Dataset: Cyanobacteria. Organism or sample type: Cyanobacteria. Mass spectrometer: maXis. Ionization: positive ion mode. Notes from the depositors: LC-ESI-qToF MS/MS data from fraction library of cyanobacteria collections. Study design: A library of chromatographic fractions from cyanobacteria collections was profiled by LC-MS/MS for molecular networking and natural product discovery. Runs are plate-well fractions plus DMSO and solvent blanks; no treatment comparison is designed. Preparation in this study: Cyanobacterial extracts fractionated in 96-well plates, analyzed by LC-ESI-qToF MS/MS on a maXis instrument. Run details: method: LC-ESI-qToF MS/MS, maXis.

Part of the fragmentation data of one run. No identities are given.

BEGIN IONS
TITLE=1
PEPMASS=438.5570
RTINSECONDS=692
264.9035 100
256.2928 93
365.1940 89
372.9600 89
266.2853 86
390.7411 84
352.7883 80
299.0422 75
214.2441 73
272.3148 71
339.0760 71
371.1571 71
152.1205 70
416.2132 70
147.1200 68
252.8725 64
303.1764 64
413.3109 64
433.9524 64
436.2769 64
186.2207 63
284.2832 63
END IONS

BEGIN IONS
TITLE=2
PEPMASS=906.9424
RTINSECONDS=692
226.9491 100
702.8630 37
903.5583 28
634.8748 26
770.8509 24
158.9634 23
838.8473 20
498.8970 20
430.9150 17
362.9266 14
771.8597 14
390.2140 12
181.0476 12
502.8500 12
503.2474 11
566.8826 11
369.3938 11
661.2919 11
704.8648 11
491.2596 10
573.3994 10
581.2664 10
END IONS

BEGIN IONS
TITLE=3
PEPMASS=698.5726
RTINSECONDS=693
226.9476 100
566.8895 64
430.9101 48
362.9206 25
158.9620 24
498.8962 21
634.8590 11
260.2591 10
152.9145 10
230.9268 9
691.0604 9
266.8150 9
238.2645 9
536.5728 8
667.6796 8
556.7924 7
227.9542 7
264.2786 7
149.1403 7
420.8715 7
696.5024 7
695.6357 7
END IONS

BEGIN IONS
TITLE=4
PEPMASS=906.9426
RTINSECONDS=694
226.9499 100
362.9246 24
770.8528 23
634.8917 22
498.8988 15
430.9152 13
227.9581 12
702.8749 12
294.9353 12
158.9608 10
635.8776 10
566.8876 9
904.5784 8
882.2664 7
771.8561 7
838.8362 7
903.5727 7
178.0719 7
226.0449 6
434.2278 6
565.2389 6
283.2761 6
END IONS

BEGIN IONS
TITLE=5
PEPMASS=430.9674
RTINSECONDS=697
226.9495 100
158.9619 16
227.9521 12
362.9291 11
180.8822 6
149.0970 6
294.9409 6
428.2920 6
429.2605 6
90.9741 5
397.8008 5
354.2667 5
107.0466 4
149.8611 4
252.8733 4
387.1702 4
148.9124 4
361.2426 4
189.0623 4
265.9583 4
429.3768 4
140.0494 3
END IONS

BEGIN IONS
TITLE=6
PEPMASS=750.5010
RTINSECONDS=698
709.3799 100
710.3834 48
711.3821 41
712.3786 13
158.9601 8
693.3470 6
746.8478 5
430.9172 5
362.9243 4
226.9470 4
747.8528 4
695.3580 4
120.8351 3
270.9767 3
511.8170 3
631.2943 3
END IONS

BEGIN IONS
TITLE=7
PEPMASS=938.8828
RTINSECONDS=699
226.9484 100
158.9611 23
362.9221 21
430.9135 20
498.8915 18
494.5585 17
216.9184 15
634.8837 12
381.2007 12
503.8198 11
770.8632 11
311.8431 10
839.3690 10
371.2482 10
566.8851 10
916.8746 10
48.9090 10
223.1033 10
706.6093 10
277.1681 9
352.8364 9
477.2535 9
END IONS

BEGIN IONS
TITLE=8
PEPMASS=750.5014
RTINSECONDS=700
709.3784 100
711.3766 62
710.3818 43
712.3816 22
226.9472 14
747.8488 12
746.8428 8
430.9114 6
362.9220 6
750.5033 5
694.3411 4
158.9610 3
END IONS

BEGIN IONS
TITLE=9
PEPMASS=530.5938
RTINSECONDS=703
226.9495 100
158.9621 53
189.0508 23
451.7955 23
487.3415 23
528.5381 23
195.1584 22
224.0495 22
395.3622 21
386.7268 19
387.3220 19
100.0675 19
244.9720 18
294.9504 18
362.9274 18
528.4876 17
297.1490 17
418.4092 17
461.2619 17
528.3704 15
394.3417 15
397.0340 15
END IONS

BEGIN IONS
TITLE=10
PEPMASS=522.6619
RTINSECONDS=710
520.5800 100
226.9511 35
480.5141 33
388.8514 28
330.8457 28
270.3134 26
320.8589 25
254.2829 19
218.9258 18
519.3354 17
385.1757 15
184.8857 15
481.5070 13
111.1164 12
387.1768 12
367.2623 11
283.1744 11
330.1379 11
519.3818 10
245.1276 10
250.1673 10
268.2996 10
END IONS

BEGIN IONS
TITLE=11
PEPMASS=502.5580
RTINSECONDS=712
226.9494 100
500.5134 42
320.8690 40
388.8498 40
227.9572 30
362.9255 24
321.8592 21
363.9277 21
294.9374 19
158.9657 18
297.0193 17
462.2981 17
125.1038 16
338.9012 16
411.9739 16
500.7962 16
299.1258 15
228.9602 15
414.3748 15
174.9514 14
185.8897 14
324.9410 14
END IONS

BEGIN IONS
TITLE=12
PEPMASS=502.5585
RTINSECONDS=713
226.9515 100
320.8680 53
500.5221 53
362.9323 52
363.9317 52
227.9512 42
439.1620 35
228.9570 33
499.3590 33
200.9404 31
369.2119 30
423.2451 30
466.6829 30
500.3160 30
158.9598 29
418.0160 28
495.5992 28
366.8979 27
162.9417 27
184.8930 27
244.9387 27
295.9368 27
END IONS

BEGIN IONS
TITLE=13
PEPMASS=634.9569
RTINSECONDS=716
430.9610 100
226.9746 92
362.9648 81
158.9798 69
159.9848 13
363.9733 13
634.9486 12
498.9533 11
566.9486 11
220.0348 10
551.8873 9
377.2822 9
632.4979 9
431.9565 9
495.6039 9
382.2737 8
507.1877 8
435.3791 8
227.8867 8
292.9937 8
282.0352 8
162.9516 7
END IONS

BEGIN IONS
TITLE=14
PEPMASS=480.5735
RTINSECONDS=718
480.5674 100
256.2895 10
371.2072 5
477.1397 5
458.1494 4
268.3281 4
380.8372 4
326.3776 4
313.1710 3
284.1769 3
477.5336 3
298.3552 3
436.4164 3
257.2946 3
283.7408 3
461.1495 3
363.8729 3
434.2236 3
439.1735 3
465.1719 3
296.3199 3
182.1339 3
END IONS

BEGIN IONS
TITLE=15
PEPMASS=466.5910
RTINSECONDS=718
226.9743 100
381.1325 43
158.9792 40
375.3413 36
462.2144 35
463.8592 34
430.8993 34
362.8219 32
294.9680 30
357.1795 30
463.3406 30
237.1909 27
376.3408 27
223.8376 23
463.4156 22
END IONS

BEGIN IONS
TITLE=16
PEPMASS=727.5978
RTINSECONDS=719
685.5157 100
686.5151 61
687.5153 23
592.8831 16
226.9775 15
420.9323 12
688.5286 12
430.9819 10
684.8823 10
712.7106 10
687.4006 9
431.9767 9
159.9882 9
725.1994 9
109.9972 9
570.4207 9
724.7366 9
247.0771 8
684.3718 8
524.8924 8
578.9094 8
197.9890 7
END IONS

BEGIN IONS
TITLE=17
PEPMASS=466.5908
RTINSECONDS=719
464.5106 100
226.9507 85
105.0829 75
362.9207 66
463.2876 63
464.2906 63
158.9645 62
404.2062 62
463.7676 60
242.9211 53
326.2199 51
399.2037 51
412.2410 51
437.1734 51
END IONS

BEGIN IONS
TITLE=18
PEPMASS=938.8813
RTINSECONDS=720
226.9494 100
362.9280 26
770.8524 18
498.9059 16
581.2180 11
158.9615 11
531.8734 11
702.8691 11
634.8717 11
430.9104 10
736.8747 10
291.1624 10
194.8367 10
134.9686 10
448.9163 9
758.9739 9
537.2226 9
902.1468 9
286.0836 9
446.8859 9
566.8915 9
630.2662 9
END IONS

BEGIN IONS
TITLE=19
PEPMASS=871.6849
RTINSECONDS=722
226.9469 100
593.2729 95
594.2751 64
566.8860 50
592.2646 50
533.2460 47
158.9586 26
534.2575 23
430.9110 21
362.9270 13
595.2784 12
498.8258 10
868.7727 9
496.8762 9
838.8608 9
867.5843 9
869.7175 8
861.9574 8
431.9255 8
489.7852 8
508.5279 8
565.2665 8
END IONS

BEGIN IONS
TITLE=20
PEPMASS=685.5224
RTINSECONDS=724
226.9489 100
158.9630 94
644.6055 88
683.4266 85
566.8887 73
207.1259 67
306.9310 63
316.2376 62
665.8965 57
628.5411 53
362.2258 51
256.9561 50
538.8160 50
615.5763 50
494.5645 49
665.5730 48
419.2604 47
626.5019 47
113.1291 45
227.9483 45
430.8973 45
498.9036 43
END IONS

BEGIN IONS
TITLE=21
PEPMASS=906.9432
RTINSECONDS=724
226.9479 100
702.8661 23
362.9240 22
566.8876 21
294.9333 21
498.9004 18
430.9107 17
158.9599 14
771.8500 12
838.8311 11
770.8631 11
904.5712 10
634.8706 8
901.0140 7
476.3012 6
842.7969 6
227.9580 6
175.1484 6
555.2315 6
424.4481 6
533.3827 6
703.8633 6
END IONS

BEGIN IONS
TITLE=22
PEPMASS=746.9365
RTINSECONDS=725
709.3803 100
710.3791 25
226.9472 16
711.3846 15
200.9480 13
744.8683 12
430.9135 7
676.6187 7
694.4502 7
362.9243 7
419.2522 7
479.9221 7
263.1184 7
474.9366 6
494.5607 6
268.9685 6
664.4387 6
242.9233 6
677.6143 6
702.9205 6
608.8918 6
610.9465 6
END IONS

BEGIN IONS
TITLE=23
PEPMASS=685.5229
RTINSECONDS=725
158.9597 100
226.9525 91
438.5045 73
496.2840 72
163.0452 71
294.9351 71
146.1174 68
683.6248 67
366.8887 64
175.9580 63
363.2038 63
135.0513 60
404.2407 60
538.8253 60
308.3239 56
336.9172 56
352.8286 55
430.9062 55
465.5206 55
682.5219 55
213.1240 53
291.2327 53
END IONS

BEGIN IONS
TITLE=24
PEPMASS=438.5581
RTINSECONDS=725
371.1570 100
405.2297 79
169.1552 73
146.1126 70
295.1725 70
175.1431 64
284.2943 63
372.1457 52
158.9639 50
270.3085 46
433.9567 46
END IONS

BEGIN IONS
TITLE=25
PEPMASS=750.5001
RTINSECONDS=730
709.3772 100
710.3782 47
711.3779 47
226.9484 24
712.3774 17
158.9630 15
748.5783 14
654.3270 11
206.8626 9
465.2377 9
746.8560 9
146.1202 9
747.8501 8
633.4414 8
301.1770 8
422.8835 8
713.3730 8
685.3438 7
687.1426 7
436.3320 7
695.3413 7
574.0867 7
END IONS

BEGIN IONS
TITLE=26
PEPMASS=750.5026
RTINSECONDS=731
709.3755 100
711.3792 40
710.3777 29
746.8506 16
226.9481 16
712.3744 15
747.8566 11
430.9087 11
693.3317 10
494.5732 9
713.3763 9
498.9606 8
713.9383 8
508.5787 7
303.2177 6
654.3167 6
710.1886 6
709.5257 6
242.2873 6
748.5002 6
362.9299 5
748.6908 5
END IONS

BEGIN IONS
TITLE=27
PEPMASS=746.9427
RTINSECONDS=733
709.3798 100
226.9496 33
710.3796 24
711.3784 22
472.8977 20
540.8922 13
676.6151 13
272.1909 12
608.9000 12
200.9503 10
343.1354 10
509.5959 10
615.4827 9
513.7605 9
502.9186 9
583.8758 9
243.2901 8
304.2596 8
708.9882 8
744.7128 8
359.1800 8
365.3055 8
END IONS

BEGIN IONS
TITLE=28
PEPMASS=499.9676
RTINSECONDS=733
226.9501 100
158.9602 35
496.5746 17
362.9275 16
497.5791 11
430.9185 7
363.9204 7
227.9489 6
128.1341 5
122.0989 5
254.1568 5
152.9494 5
252.8718 4
81.1081 4
467.2800 4
498.3405 4
227.9699 4
233.8830 4
497.8341 4
296.9940 4
275.0685 3
498.3805 3
END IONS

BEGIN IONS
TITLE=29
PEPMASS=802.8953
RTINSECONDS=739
226.9485 100
362.9222 32
498.9026 25
430.9182 24
158.9614 22
352.8968 13
264.9399 12
308.2234 12
634.8756 11
280.1989 11
566.8934 10
799.6564 10
447.3610 10
800.6537 10
183.1081 10
265.8381 9
404.9063 9
571.4451 9
692.7379 9
195.1755 9
109.0992 8
460.0199 8
END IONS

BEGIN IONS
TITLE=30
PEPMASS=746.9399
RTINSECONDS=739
709.3792 100
710.3813 41
226.9489 19
711.3903 12
693.3542 11
744.8293 10
676.6230 10
243.9425 9
158.9611 9
362.9264 8
723.5729 7
540.7930 7
290.9041 6
677.6323 6
341.0407 6
611.9028 6
655.5636 6
683.5901 6
709.2955 6
678.6398 6
731.7446 6
498.9055 5
END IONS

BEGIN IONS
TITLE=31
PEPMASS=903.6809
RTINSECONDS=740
226.9483 100
362.9239 39
430.9166 31
702.8632 30
503.2399 16
566.8823 15
565.2448 12
634.8725 11
294.9322 11
605.2737 10
158.9601 9
537.2621 9
901.5593 9
566.2568 9
770.8500 9
587.2815 8
91.0804 8
703.8772 8
838.7585 7
541.3333 7
189.0785 7
541.2129 7
END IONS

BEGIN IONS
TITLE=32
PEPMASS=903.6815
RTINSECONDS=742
226.9498 100
634.8802 52
770.8508 30
362.9262 26
430.9142 25
565.2474 24
538.2664 24
625.2666 21
503.2440 21
566.8809 18
158.9625 17
771.8652 17
537.2562 17
227.9535 16
703.8700 16
294.9395 15
228.9481 15
702.8673 14
539.2672 12
607.2633 11
626.2661 11
581.2676 11
END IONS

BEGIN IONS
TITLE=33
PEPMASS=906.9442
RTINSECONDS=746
227.0057 100
363.0147 43
771.0353 37
903.7882 26
703.0404 23
431.0207 23
295.0116 22
904.7874 22
539.3857 21
635.0324 21
538.3889 19
503.3672 18
499.0214 17
159.0000 15
565.3826 14
537.4060 12
567.3931 11
567.0273 10
607.4050 10
608.3994 10
625.4198 10
839.0709 10
END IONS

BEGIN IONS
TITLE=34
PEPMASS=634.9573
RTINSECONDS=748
362.9215 100
226.9474 88
430.9101 56
158.9626 43
633.4168 15
294.9397 14
566.8865 13
498.8988 12
499.9138 8
363.9284 8
376.2313 7
228.9512 7
430.8430 6
632.5826 6
90.9724 6
137.1291 6
240.0029 5
284.3438 5
553.4567 5
632.6827 5
432.9133 5
568.8933 5
END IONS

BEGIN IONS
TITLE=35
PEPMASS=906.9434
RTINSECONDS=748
226.9477 100
362.9204 35
903.5574 26
904.5629 21
634.8740 17
770.8487 14
294.9330 13
625.2633 13
566.8905 13
538.2451 12
626.2616 11
430.9141 11
565.2383 10
465.2230 9
702.8625 9
227.9518 8
885.5535 8
627.2701 8
503.2306 7
886.5620 7
838.8436 7
537.2480 6
END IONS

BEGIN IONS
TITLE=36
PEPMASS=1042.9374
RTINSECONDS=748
226.9481 100
362.9231 83
430.9090 48
770.8446 39
906.8229 33
634.8636 21
498.9029 19
838.8374 19
702.8708 16
158.9621 16
227.9572 16
706.6383 14
294.9371 13
907.8242 13
566.8830 12
566.9202 12
974.8059 11
907.3254 11
431.9141 11
187.0060 11
420.2296 10
225.1256 9
END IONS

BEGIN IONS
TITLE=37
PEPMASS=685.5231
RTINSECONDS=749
362.9233 100
430.9084 81
226.9470 68
683.6081 45
END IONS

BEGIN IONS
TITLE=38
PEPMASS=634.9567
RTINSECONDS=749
226.9490 100
430.9137 89
362.9250 73
158.9627 53
363.9314 16
227.9497 15
498.8991 13
294.9374 11
566.8818 10
90.9739 8
548.8468 8
606.3752 7
82.0229 7
568.9761 7
633.4154 6
216.9389 6
498.9529 6
91.9790 6
198.0526 6
261.1143 6
503.2345 6
536.5957 6
END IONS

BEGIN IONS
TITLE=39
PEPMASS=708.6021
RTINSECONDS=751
495.3278 100
708.6005 67
663.5396 56
551.3968 45
439.2598 34
496.3311 30
664.5430 30
607.4679 29
552.4008 17
608.4678 16
665.5475 13
497.3346 12
158.9808 10
440.2649 9
226.9778 9
706.7196 8
383.1873 7
705.5516 7
687.6271 6
553.4009 5
653.5327 5
666.5781 5
END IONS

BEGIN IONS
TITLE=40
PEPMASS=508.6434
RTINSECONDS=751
226.9732 100
256.2952 67
306.9391 40
471.2931 40
316.8414 39
506.5804 38
284.3242 37
285.3456 37
383.3003 37
440.2112 36
506.2953 36
297.2763 34
210.2408 33
375.6963 33
338.1601 32
371.2057 32
216.9432 31
298.9466 30
506.3446 30
362.9812 29
505.5879 29
303.0111 29
END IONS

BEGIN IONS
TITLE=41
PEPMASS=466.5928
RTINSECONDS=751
362.9710 100
304.9163 67
226.9772 52
150.1506 46
363.9679 46
463.4998 46
158.9834 43
405.2618 43
449.2381 43
294.9848 42
430.9948 42
381.9375 40
243.9639 37
END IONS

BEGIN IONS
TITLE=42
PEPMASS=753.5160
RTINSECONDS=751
685.5197 100
686.5225 47
709.4731 40
710.4749 30
687.5280 20
712.4754 19
711.4625 18
713.4781 13
226.9812 12
753.5185 11
498.9521 9
158.9832 8
246.9452 7
369.2387 7
620.6325 7
685.7232 7
350.9957 7
362.9715 7
460.4792 7
214.1756 6
367.1457 6
388.2498 6
END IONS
